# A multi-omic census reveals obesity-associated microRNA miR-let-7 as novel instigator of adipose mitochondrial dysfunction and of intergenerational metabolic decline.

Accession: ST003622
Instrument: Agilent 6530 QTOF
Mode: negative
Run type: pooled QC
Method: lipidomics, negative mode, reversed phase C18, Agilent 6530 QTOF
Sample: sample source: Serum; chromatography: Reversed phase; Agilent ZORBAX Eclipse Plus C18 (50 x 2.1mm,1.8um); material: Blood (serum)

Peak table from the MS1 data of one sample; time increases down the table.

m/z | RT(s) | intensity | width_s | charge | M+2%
687.004 | 696 | 9.7e2 | 11 | - | -
155.002 | 697 | 1.8e3 | 15 | - | -
805.987 | 697 | 1.4e3 | 55 | - | -
276.994 | 697 | 1.1e3 | 2 | - | -
248.959 | 697 | 1.1e3 | 2 | - | -
283.032 | 697 | 1.8e3 | 12 | - | -
690.994 | 698 | 1.6e3 | 38 | - | -
276.991 | 698 | 1.1e3 | 4 | - | -
358.996 | 698 | 1.0e3 | 6 | - | -
798.044 | 698 | 9.5e2 | 16 | - | -
422.993 | 698 | 9.1e2 | 9 | - | -
225.025 | 698 | 9.8e2 | 4 | - | -
447.026 | 698 | 1.4e3 | 6 | - | -
961.039 | 698 | 9.7e2 | 5 | - | -
421.155 | 698 | 9.3e2 | 3 | - | -
553.030 | 698 | 1.1e3 | 15 | - | -
400.149 | 699 | 1.3e3 | 2 | - | -
174.001 | 699 | 9.0e2 | 3 | - | -
113.072 | 699 | 1.4e3 | 3 | - | -
159.077 | 699 | 1.3e3 | 5 | - | -
365.029 | 699 | 1.4e3 | 23 | - | -
449.008 | 699 | 1.0e3 | 5 | - | -
383.176 | 700 | 1.1e3 | 4 | - | -
457.000 | 700 | 1.2e3 | 3 | - | -
505.002 | 700 | 9.1e2 | 4 | - | -
305.164 | 701 | 1.8e3 | 8 | - | -
376.100 | 701 | 9.8e2 | 8 | - | -
225.996 | 701 | 1.0e3 | 8 | - | -
499.035 | 701 | 1.2e3 | 9 | - | -
792.026 | 701 | 9.6e2 | 42 | - | -
311.172 | 701 | 9.1e2 | 3 | - | -
356.966 | 701 | 9.0e2 | 8 | - | -
59.098 | 701 | 1.3e3 | 2 | - | -
374.994 | 701 | 1.2e3 | 15 | - | -
527.446 | 701 | 1.0e3 | 36 | 1 | -
253.034 | 701 | 9.9e2 | 4 | - | -
383.172 | 701 | 9.8e2 | 3 | - | -
485.011 | 702 | 1.6e3 | 4 | - | -
520.967 | 702 | 1.2e3 | 11 | - | -
635.033 | 702 | 9.1e2 | 22 | - | -
248.961 | 702 | 2.2e3 | 11 | - | -
523.001 | 702 | 1.2e3 | 19 | - | -
309.173 | 702 | 1.0e3 | 14 | - | -
203.029 | 702 | 9.5e2 | 3 | - | -
792.863 | 702 | 9.1e2 | 5 | - | -
983.004 | 702 | 1.1e3 | 17 | - | -
456.997 | 702 | 1.6e3 | 18 | - | -
466.309 | 702 | 1.3e3 | 20 | - | -
321.000 | 703 | 2.1e3 | 29 | - | -
225.020 | 703 | 9.7e2 | 3 | - | -
511.016 | 703 | 1.0e3 | 40 | - | -
447.031 | 703 | 1.3e3 | 6 | - | -
340.125 | 703 | 9.1e2 | 4 | - | -
223.141 | 704 | 2.2e3 | 12 | - | -
240.098 | 704 | 1.0e3 | 12 | - | -
282.251 | 704 | 9.3e2 | 4 | - | -
421.157 | 704 | 9.2e2 | 10 | - | -
553.027 | 704 | 9.1e2 | 4 | - | -
217.122 | 704 | 1.1e3 | 3 | - | -
179.059 | 704 | 9.1e2 | 11 | - | -
472.007 | 704 | 9.9e2 | 6 | - | -
449.002 | 704 | 9.7e2 | 4 | - | -
520.965 | 704 | 9.5e2 | 3 | - | -
375.000 | 704 | 9.9e2 | 2 | - | -
159.076 | 705 | 1.2e3 | 2 | - | -
197.963 | 705 | 9.9e2 | 12 | - | -
581.036 | 705 | 1.0e3 | 21 | - | -
833.004 | 705 | 9.5e2 | 3 | - | -
221.000 | 705 | 9.3e2 | 3 | - | -
101.004 | 705 | 1.2e3 | 3 | - | -
288.016 | 705 | 1.4e3 | 2 | - | -
383.173 | 705 | 1.2e3 | 9 | - | -
307.999 | 705 | 9.9e2 | 1 | - | -
469.202 | 705 | 9.7e2 | 8 | - | -
400.145 | 706 | 1.2e3 | 9 | - | -
440.998 | 706 | 1.0e3 | 19 | - | -
446.207 | 706 | 9.1e2 | 2 | - | -
223.141 | 706 | 2.1e3 | 13 | - | -
983.006 | 706 | 1.1e3 | 8 | - | -
798.042 | 706 | 9.0e2 | 7 | - | -
203.032 | 706 | 1.2e3 | 3 | - | -
223.183 | 706 | 1.1e3 | 6 | - | -
471.031 | 706 | 1.1e3 | 37 | - | -
209.003 | 707 | 1.1e3 | 4 | - | -
520.960 | 707 | 9.5e2 | 2 | - | -
155.029 | 707 | 9.5e2 | 4 | - | -
240.097 | 707 | 9.3e2 | 5 | - | -
233.030 | 707 | 9.1e2 | 12 | - | -
605.004 | 707 | 9.5e2 | 3 | - | -
961.047 | 707 | 1.0e3 | 8 | - | -
253.030 | 708 | 1.1e3 | 4 | - | -
283.034 | 708 | 1.5e3 | 2 | - | -
248.960 | 708 | 1.9e3 | 7 | - | -
276.993 | 708 | 1.4e3 | 11 | - | -
1037.011 | 708 | 1.1e3 | 12 | - | -
282.252 | 708 | 9.7e2 | 11 | - | -
307.999 | 709 | 9.6e2 | 10 | - | -
101.019 | 709 | 9.3e2 | 5 | - | -
520.970 | 709 | 9.1e2 | 2 | - | -
403.004 | 709 | 1.9e3 | 21 | - | -
387.188 | 709 | 1.5e3 | 3 | - | -
642.995 | 709 | 1.0e3 | 26 | - | -
390.002 | 709 | 1.2e3 | 10 | - | -
174.001 | 709 | 9.9e2 | 6 | - | -
113.071 | 709 | 1.4e3 | 1 | - | -
446.201 | 710 | 1.3e3 | 7 | - | -
523.002 | 710 | 1.1e3 | 13 | - | -
482.153 | 710 | 9.2e2 | 15 | - | -
422.131 | 710 | 1.5e3 | 6 | - | -
198.975 | 711 | 1.2e3 | 15 | - | -
400.146 | 711 | 1.1e3 | 28 | - | -
663.029 | 711 | 9.6e2 | 3 | - | -
159.077 | 711 | 1.3e3 | 6 | - | -
785.008 | 711 | 1.4e3 | 40 | - | -
613.013 | 711 | 1.1e3 | 2 | - | -
1037.021 | 712 | 9.6e2 | 5 | - | -
374.999 | 712 | 9.1e2 | 3 | - | -
447.033 | 712 | 1.4e3 | 4 | - | -
59.099 | 712 | 1.2e3 | 2 | - | -
499.039 | 712 | 1.3e3 | 4 | - | -
225.024 | 712 | 1.1e3 | 5 | - | -
305.164 | 713 | 1.9e3 | 9 | - | -
265.148 | 713 | 1.4e3 | 76 | - | -
766.979 | 713 | 1.2e3 | 14 | - | -
155.002 | 713 | 1.7e3 | 8 | - | -
389.030 | 713 | 1.3e3 | 23 | - | -
560.992 | 713 | 9.2e2 | 19 | - | -
528.982 | 713 | 9.0e2 | 6 | - | -
387.186 | 714 | 1.4e3 | 1 | - | -
300.010 | 714 | 2.0e3 | 68 | - | -
364.978 | 714 | 1.4e3 | 30 | - | -
695.008 | 715 | 1.1e3 | 68 | - | -
256.237 | 715 | 9.1e2 | 10 | - | -
276.993 | 715 | 1.4e3 | 7 | - | -
1176.779 | 715 | 1.2e3 | 48 | 1 | -
469.205 | 715 | 1.1e3 | 5 | - | -
1037.009 | 715 | 1.0e3 | 4 | - | -
724.997 | 715 | 9.6e2 | 32 | - | -
253.033 | 715 | 1.1e3 | 5 | - | -
209.005 | 715 | 1.0e3 | 14 | - | -
335.034 | 716 | 1.7e3 | 27 | - | -
447.024 | 716 | 1.4e3 | 5 | - | -
203.030 | 716 | 9.4e2 | 9 | - | -
675.021 | 716 | 1.2e3 | 16 | - | -
374.992 | 716 | 1.1e3 | 8 | - | -
283.032 | 717 | 1.8e3 | 27 | - | -
374.998 | 717 | 9.3e2 | 3 | - | -
155.000 | 717 | 1.3e3 | 1 | - | -
602.975 | 717 | 1.2e3 | 68 | - | -
551.218 | 717 | 9.4e2 | 2 | - | -
511.019 | 717 | 1.1e3 | 10 | - | -
956.981 | 717 | 1.3e3 | 43 | - | -
155.002 | 718 | 1.6e3 | 6 | - | -
1037.016 | 718 | 1.1e3 | 16 | - | -
240.099 | 718 | 1.1e3 | 9 | - | -
731.014 | 718 | 1.4e3 | 40 | - | -
529.013 | 718 | 1.0e3 | 7 | - | -
961.038 | 718 | 1.0e3 | 2 | - | -
113.072 | 718 | 1.5e3 | 9 | - | -
335.034 | 718 | 1.3e3 | 5 | - | -
356.966 | 718 | 9.2e2 | 14 | - | -
217.122 | 719 | 1.1e3 | 2 | - | -
159.078 | 719 | 1.4e3 | 2 | - | -
101.000 | 719 | 1.1e3 | 6 | - | -
276.991 | 719 | 1.3e3 | 8 | - | -
772.998 | 720 | 1.3e3 | 35 | - | -
256.236 | 720 | 9.4e2 | 2 | - | -
389.028 | 720 | 1.1e3 | 4 | - | -
551.212 | 720 | 9.2e2 | 4 | - | -
197.963 | 720 | 9.1e2 | 22 | - | -
374.993 | 720 | 1.1e3 | 2 | - | -
155.028 | 720 | 9.9e2 | 4 | - | -
608.991 | 721 | 2.1e3 | 46 | - | -
305.217 | 721 | 2.0e3 | 1 | - | -
197.049 | 721 | 1.9e3 | 100 | - | -
389.030 | 721 | 1.5e3 | 19 | - | -
311.167 | 721 | 9.0e2 | 4 | - | -
307.028 | 721 | 1.3e3 | 19 | - | -
217.122 | 721 | 1.1e3 | 2 | - | -
472.006 | 721 | 1.1e3 | 11 | - | -
240.096 | 721 | 9.8e2 | 2 | - | -
839.027 | 721 | 9.6e2 | 18 | - | -
635.030 | 721 | 9.2e2 | 5 | - | -
456.997 | 721 | 1.7e3 | 54 | - | -
773.007 | 721 | 1.2e3 | 2 | - | -
390.006 | 721 | 1.1e3 | 2 | - | -
485.007 | 722 | 1.9e3 | 60 | - | -
438.969 | 722 | 1.3e3 | 7 | - | -
240.979 | 722 | 1.1e3 | 29 | - | -
553.033 | 722 | 9.6e2 | 5 | - | -
59.099 | 722 | 1.2e3 | 2 | - | -
731.019 | 722 | 1.2e3 | 4 | - | -
225.024 | 722 | 1.1e3 | 5 | - | -
101.018 | 722 | 9.9e2 | 2 | - | -
238.995 | 722 | 9.8e2 | 5 | - | -
223.183 | 722 | 1.4e3 | 9 | - | -
613.006 | 722 | 1.3e3 | 19 | - | -
341.110 | 723 | 1.1e3 | 15 | - | -
335.031 | 723 | 1.5e3 | 2 | - | -
305.164 | 723 | 1.9e3 | 4 | - | -
